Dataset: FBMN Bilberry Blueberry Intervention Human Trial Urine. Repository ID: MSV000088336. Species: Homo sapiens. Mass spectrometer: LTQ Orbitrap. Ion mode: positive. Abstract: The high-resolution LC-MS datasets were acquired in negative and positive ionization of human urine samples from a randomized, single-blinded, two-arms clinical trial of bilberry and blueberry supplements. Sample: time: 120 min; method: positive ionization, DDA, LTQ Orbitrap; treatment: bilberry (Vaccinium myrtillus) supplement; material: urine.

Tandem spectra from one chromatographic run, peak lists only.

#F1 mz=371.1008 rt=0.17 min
92.007;20
92.058;14
92.103;12
143.032;13
191.944;12
192.016;12
192.136;13
192.213;14
262.777;13
355.069;100

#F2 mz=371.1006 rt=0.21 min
91.999;13
92.004;16
92.019;16
143.032;12
191.938;14
191.976;13
192.018;14
192.130;14
341.407;39
355.069;100

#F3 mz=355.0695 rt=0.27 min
92.007;16
92.026;15
92.077;16
92.103;15
143.035;16
192.070;16
266.999;32
285.009;100
341.386;42
343.226;15

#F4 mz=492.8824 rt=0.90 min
191.860;4
288.921;15
341.401;10
356.908;19
424.831;7
424.895;100
467.140;7

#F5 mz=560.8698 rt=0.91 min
143.043;13
191.780;14
191.852;13
192.044;14
288.919;16
341.416;39
424.894;100
467.150;23
492.805;13
492.883;23

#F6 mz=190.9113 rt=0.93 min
69.057;16
69.075;27
69.079;22
69.087;30
91.964;23
91.976;20
92.015;17
122.924;69
143.043;16
173.029;100

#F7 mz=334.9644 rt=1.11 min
91.996;7
92.017;9
92.026;7
92.047;6
92.104;7
191.933;7
192.013;6
192.125;6
215.016;34
236.997;100

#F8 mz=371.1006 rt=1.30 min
92.010;15
92.019;10
92.083;17
191.771;11
191.938;10
191.950;11
192.075;12
192.173;12
341.399;34
355.069;100

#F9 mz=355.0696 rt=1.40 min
91.997;19
92.033;16
92.050;15
143.026;14
223.033;16
262.777;16
266.998;30
285.009;100
341.376;43
343.218;17

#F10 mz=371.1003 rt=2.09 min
91.999;10
92.006;13
92.011;12
92.024;11
92.103;10
143.039;10
192.112;12
192.141;9
341.420;25
355.069;100

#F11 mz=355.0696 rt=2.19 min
91.989;12
92.008;16
92.039;12
92.048;12
92.095;12
262.778;13
266.999;34
268.978;14
285.009;100
341.353;34

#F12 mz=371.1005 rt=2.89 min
92.020;13
92.045;10
92.090;9
143.022;10
192.040;8
192.087;9
192.208;9
341.382;27
343.215;9
355.069;100

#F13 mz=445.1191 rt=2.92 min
143.025;11
191.980;10
192.019;9
192.144;10
262.781;10
341.020;11
341.367;34
343.222;12
359.026;12
429.088;100

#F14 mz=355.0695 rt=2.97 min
91.977;10
92.003;15
143.027;12
191.935;10
192.006;10
262.773;10
266.999;36
268.978;13
285.009;100
341.372;34

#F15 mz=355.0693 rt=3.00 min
92.017;12
92.030;12
92.085;10
143.025;12
192.114;12
266.999;40
268.979;17
285.009;100
341.394;35
343.215;11

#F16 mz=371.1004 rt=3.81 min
92.017;15
92.037;10
92.043;14
92.072;10
143.033;12
191.768;14
192.005;11
192.083;11
192.123;13
355.069;100

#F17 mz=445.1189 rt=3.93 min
143.031;13
156.979;10
192.088;19
192.137;13
192.153;14
262.758;10
341.021;10
341.415;43
343.191;15
429.087;100

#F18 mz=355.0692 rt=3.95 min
92.038;18
92.050;21
92.090;18
143.042;17
192.084;19
192.197;17
266.998;36
285.009;100
341.366;32
341.422;24

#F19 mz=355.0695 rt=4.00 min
92.030;13
92.040;13
92.064;19
143.028;13
192.047;15
262.773;14
266.999;36
268.978;15
285.009;100
341.380;43

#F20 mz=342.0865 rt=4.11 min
92.043;12
92.068;9
92.075;12
92.126;10
134.027;40
143.041;12
176.037;100
191.778;11
192.070;12
192.188;11

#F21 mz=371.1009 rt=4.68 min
92.029;18
92.048;17
92.054;15
92.071;16
143.036;14
191.773;17
192.058;15
262.772;16
341.392;20
355.069;100

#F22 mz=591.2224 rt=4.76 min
191.769;10
192.029;9
192.120;9
262.770;11
341.383;32
343.211;11
407.132;100
412.034;10
467.146;21
572.135;23

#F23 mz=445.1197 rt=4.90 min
143.036;14
191.771;14
192.013;16
192.048;14
192.093;19
192.202;13
262.769;13
341.402;50
343.211;12
429.088;100

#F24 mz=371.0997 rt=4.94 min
92.022;15
92.035;15
92.046;18
92.054;22
92.105;16
191.990;18
192.028;15
192.079;14
341.419;45
355.069;100

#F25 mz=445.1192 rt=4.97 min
143.040;13
191.776;16
191.998;13
192.019;16
192.076;14
192.182;16
192.200;21
262.775;13
341.398;41
429.088;100

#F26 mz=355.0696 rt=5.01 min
92.005;14
92.013;18
92.033;17
92.039;19
92.055;16
191.953;15
192.028;15
266.998;37
285.009;100
341.414;30

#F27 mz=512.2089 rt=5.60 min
143.028;12
192.007;11
192.025;11
192.100;12
192.218;11
262.784;13
279.137;100
341.387;37
343.226;12
467.168;28

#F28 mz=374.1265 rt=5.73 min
92.033;8
92.041;9
92.054;11
92.082;10
92.092;10
143.031;9
192.010;8
192.092;8
294.169;100
341.421;28

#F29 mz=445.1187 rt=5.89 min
143.035;11
191.772;9
192.010;9
192.045;13
192.088;11
192.154;11
262.771;12
341.375;35
343.210;11
429.088;100

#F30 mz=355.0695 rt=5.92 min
92.027;19
92.035;16
92.058;16
92.086;17
192.042;16
262.780;14
266.998;38
268.979;15
285.009;100
341.383;43
